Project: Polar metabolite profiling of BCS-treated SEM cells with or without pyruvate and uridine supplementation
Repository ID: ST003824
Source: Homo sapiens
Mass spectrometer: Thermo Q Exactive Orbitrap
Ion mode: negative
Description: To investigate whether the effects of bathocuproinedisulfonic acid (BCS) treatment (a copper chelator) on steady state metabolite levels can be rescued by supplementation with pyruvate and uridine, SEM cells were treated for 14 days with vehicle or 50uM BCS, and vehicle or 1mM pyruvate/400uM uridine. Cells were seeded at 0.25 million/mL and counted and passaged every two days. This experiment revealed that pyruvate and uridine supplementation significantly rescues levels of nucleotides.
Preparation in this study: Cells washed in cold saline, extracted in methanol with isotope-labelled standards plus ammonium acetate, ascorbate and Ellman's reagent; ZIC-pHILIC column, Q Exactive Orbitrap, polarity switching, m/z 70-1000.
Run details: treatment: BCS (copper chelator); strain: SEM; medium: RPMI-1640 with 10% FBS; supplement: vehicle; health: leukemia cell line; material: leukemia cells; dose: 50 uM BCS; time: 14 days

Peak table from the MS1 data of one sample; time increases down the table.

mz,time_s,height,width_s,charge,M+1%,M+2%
177.004,638,2.3e5,14,-,-,-
364.057,638,1.5e5,8,-,-,-
349.041,638,1.5e5,13,-,-,-
159.030,638,9.0e4,26,-,-,-
193.035,638,8.9e4,18,-,-,-
408.047,638,8.2e4,3,-,-,-
337.041,638,7.4e4,9,-,-,-
229.035,638,7.2e4,12,-,-,-
219.036,638,7.1e4,12,-,-,-
282.034,638,6.8e4,6,-,-,-
206.031,638,6.5e4,8,-,-,-
382.064,638,6.0e4,5,-,-,-
234.914,638,6.0e4,5,-,-,-
246.073,638,5.8e4,9,-,-,-
391.033,639,8.4e5,16,-,-,-
361.023,639,3.6e5,9,1,12,-
375.038,639,3.6e5,11,1,10,-
359.043,639,2.9e5,3,1,11,-
309.046,639,2.5e5,13,1,16,-
393.048,639,2.1e5,11,-,-,-
364.991,639,1.9e5,3,-,-,-
351.057,639,1.4e5,3,-,-,-
427.054,639,1.1e5,10,-,-,-
358.047,639,6.6e4,6,-,-,-
294.983,639,6.1e4,14,-,-,-
161.046,639,1.2e6,14,1,6,-
316.036,639,5.5e5,8,-,-,-
363.074,639,2.1e5,9,1,18,-
503.055,639,2.1e5,4,-,-,-
257.981,639,2.0e5,3,1,22,26
141.019,639,1.4e5,12,-,-,-
360.026,639,1.1e5,6,-,-,-
170.994,639,1.1e5,12,-,-,-
492.941,639,1.0e5,5,-,-,-
374.041,639,1.0e5,7,-,-,-
221.060,639,9.6e4,9,-,-,-
362.995,639,9.5e4,12,1,8,-
213.150,639,7.1e4,52,-,-,-
382.551,639,6.9e4,5,-,-,-
357.027,639,6.6e4,9,-,-,-
362.078,639,6.5e4,6,-,-,-
174.964,639,6.3e4,21,-,-,-
109.041,639,6.2e4,9,-,-,-
332.063,639,5.8e4,5,-,-,-
381.048,639,5.8e4,5,-,-,-
299.015,640,2.7e5,11,1,14,-
254.913,640,8.5e4,12,-,-,-
308.992,640,8.2e4,8,-,-,-
275.022,641,8.2e5,6,1,8,-
320.067,641,6.7e5,7,-,-,-
349.022,641,6.6e5,15,1,14,-
127.004,641,6.1e5,70,-,-,-
333.028,641,5.2e5,9,-,-,-
397.080,641,4.4e5,9,1,17,3
277.033,641,4.0e5,10,1,7,11
351.038,641,3.8e5,9,1,13,-
359.120,641,3.5e5,9,1,17,-
367.105,641,3.2e5,9,1,20,-
379.069,641,3.2e5,11,-,-,-
201.038,641,3.0e5,14,-,-,-
174.947,641,2.8e5,14,-,-,-
394.068,641,2.6e5,9,-,-,-
194.947,641,2.6e5,12,-,-,-
274.025,641,2.4e5,5,-,-,-
176.936,641,2.4e5,14,-,-,-
216.928,641,2.3e5,12,-,-,-
285.019,641,1.9e5,8,-,-,-
283.030,641,1.9e5,12,-,-,-
319.012,641,1.9e5,8,-,-,-
348.025,641,1.9e5,9,-,-,-
125.024,641,1.8e5,12,-,-,-
345.058,641,1.8e5,9,-,-,-
396.068,641,1.6e5,9,-,-,-
332.031,641,1.5e5,6,-,-,-
215.033,641,1.3e5,12,-,-,-
396.083,641,1.3e5,6,-,-,-
315.017,641,1.2e5,9,-,-,-
350.041,641,1.2e5,8,-,-,-
307.031,641,1.1e5,13,-,-,-
314.965,641,1.1e5,9,-,-,-
174.017,641,1.1e5,17,-,-,-
366.109,641,1.0e5,8,-,-,-
378.072,641,8.8e4,8,-,-,-
366.040,641,8.6e4,19,-,-,-
225.062,641,8.6e4,11,-,-,-
399.041,641,7.2e4,5,-,-,-
236.903,641,6.5e4,9,-,-,-
235.014,641,6.1e4,13,-,-,-
235.992,641,5.8e4,9,-,-,-
381.068,641,5.8e4,12,-,-,-
263.039,641,5.6e4,11,-,-,-
239.077,642,3.0e5,10,1,12,-
78.959,642,4.0e5,11,-,-,-
71.014,642,3.3e5,8,-,-,-
273.073,642,2.4e5,9,-,-,-
236.988,642,2.2e5,11,-,-,-
133.019,642,1.6e5,8,-,-,-
303.036,642,1.1e5,12,1,10,59
314.906,642,1.1e5,13,-,-,-
116.983,642,1.1e5,23,-,-,-
133.054,642,8.5e4,9,-,-,-
143.035,642,7.6e4,46,-,-,-
198.918,642,7.5e4,14,-,-,-
270.986,642,6.6e4,12,-,-,-
96.009,642,6.5e4,6,-,-,-
243.062,644,5.9e4,9,-,-,-
143.108,644,9.2e5,14,-,-,-
564.964,644,1.4e5,3,-,-,-
116.007,644,1.3e5,15,-,-,-
259.046,644,9.4e4,8,-,-,-
426.937,644,7.6e4,12,-,-,-
334.031,644,7.0e4,8,-,-,-
570.997,644,6.8e4,5,-,-,-
275.041,644,6.7e4,15,-,-,-
92.025,644,6.7e4,101,-,-,-
197.973,644,6.2e4,8,-,-,-
138.015,644,5.9e4,6,-,-,-
343.008,645,1.0e5,6,-,-,-
345.023,645,1.7e5,8,-,-,-
380.064,647,3.7e5,12,-,-,-
136.994,647,8.0e4,17,-,-,-
246.968,647,7.6e4,8,-,-,-
114.056,647,7.2e4,47,-,-,-
187.061,647,6.7e4,46,-,-,-
407.028,648,5.4e5,8,1,15,-
152.989,648,6.3e5,11,-,-,-
390.036,648,2.3e5,16,-,-,-
197.978,648,2.2e5,23,-,-,-
424.041,648,1.1e5,6,-,-,-
389.017,648,1.1e5,6,-,-,-
425.038,650,4.2e5,8,-,-,-
393.012,650,1.4e5,10,1,24,-
392.036,650,1.2e5,17,-,-,-
445.053,650,8.1e5,9,1,13,4
125.002,650,7.1e4,9,-,-,-
377.013,651,4.5e5,9,1,12,-
326.974,651,1.9e5,10,-,-,-
185.112,651,1.2e5,136,-,-,-
328.937,651,1.1e5,8,-,-,-
113.036,651,6.2e4,38,-,-,-
424.054,651,6.1e4,10,-,-,-
115.076,653,8.8e5,26,-,-,-
152.989,653,5.7e5,5,-,-,-
289.033,653,4.5e5,16,1,11,9
157.012,653,3.0e5,15,-,-,-
135.071,653,1.8e5,6,-,-,-
134.986,653,1.4e5,12,-,-,-
480.982,653,1.0e5,6,-,-,-
197.915,653,7.2e4,11,-,-,-
595.088,653,7.0e4,9,-,-,-
445.005,653,6.0e4,9,-,-,-
558.942,653,6.0e4,6,-,-,-
459.001,654,2.8e5,9,-,-,-
452.989,654,1.7e5,9,1,16,-
474.973,654,6.5e4,10,-,-,-
437.019,655,1.1e6,9,1,19,5
117.019,655,8.4e5,8,-,-,-
365.084,655,6.0e5,17,1,15,5
135.034,655,5.2e5,12,-,-,-
228.996,655,4.4e5,14,1,8,-
135.024,655,3.9e5,6,-,-,-
197.994,655,2.0e5,49,-,-,-
279.052,655,1.9e5,16,-,-,-
135.022,655,1.6e5,11,-,-,-
207.024,655,1.2e5,6,-,-,-
452.982,655,9.2e4,9,1,28,-
372.003,655,8.7e4,11,-,-,-
333.066,655,8.4e4,16,-,-,-
105.757,655,8.0e4,14,-,-,-
167.005,655,7.9e4,12,-,-,-
423.252,655,7.7e4,9,-,-,-
390.955,655,7.7e4,11,-,-,-
422.797,655,7.0e4,9,-,-,-
130.051,655,6.3e4,33,-,-,-
172.142,655,6.3e4,12,-,-,-
556.979,655,5.8e4,11,-,-,-
497.055,656,1.7e5,9,1,18,-
263.944,656,1.5e5,14,-,-,-
135.035,656,5.8e5,14,-,-,-
88.988,656,4.5e5,20,-,-,-
423.053,656,2.6e5,9,-,-,-
135.038,656,1.1e5,6,-,-,-
437.006,656,1.0e5,11,-,-,-
535.035,656,8.9e4,9,-,-,-
127.040,656,8.9e4,26,-,-,-
135.045,656,8.8e4,12,-,-,-
217.035,656,8.5e4,20,-,-,-
573.107,656,8.3e4,6,-,-,-
581.092,656,7.5e4,14,-,-,-
75.009,658,1.3e6,11,-,-,-
152.989,658,5.7e5,17,-,-,-
415.037,658,4.8e5,16,1,18,-
438.982,658,1.7e5,12,1,23,-
182.997,658,1.6e5,11,-,-,-
262.952,658,1.5e5,15,-,-,-
207.004,658,1.1e5,8,-,-,-
198.060,658,1.0e5,24,-,-,-
207.094,658,6.1e4,11,-,-,-
102.020,658,5.8e4,23,-,-,-
456.993,659,8.2e5,14,1,18,-
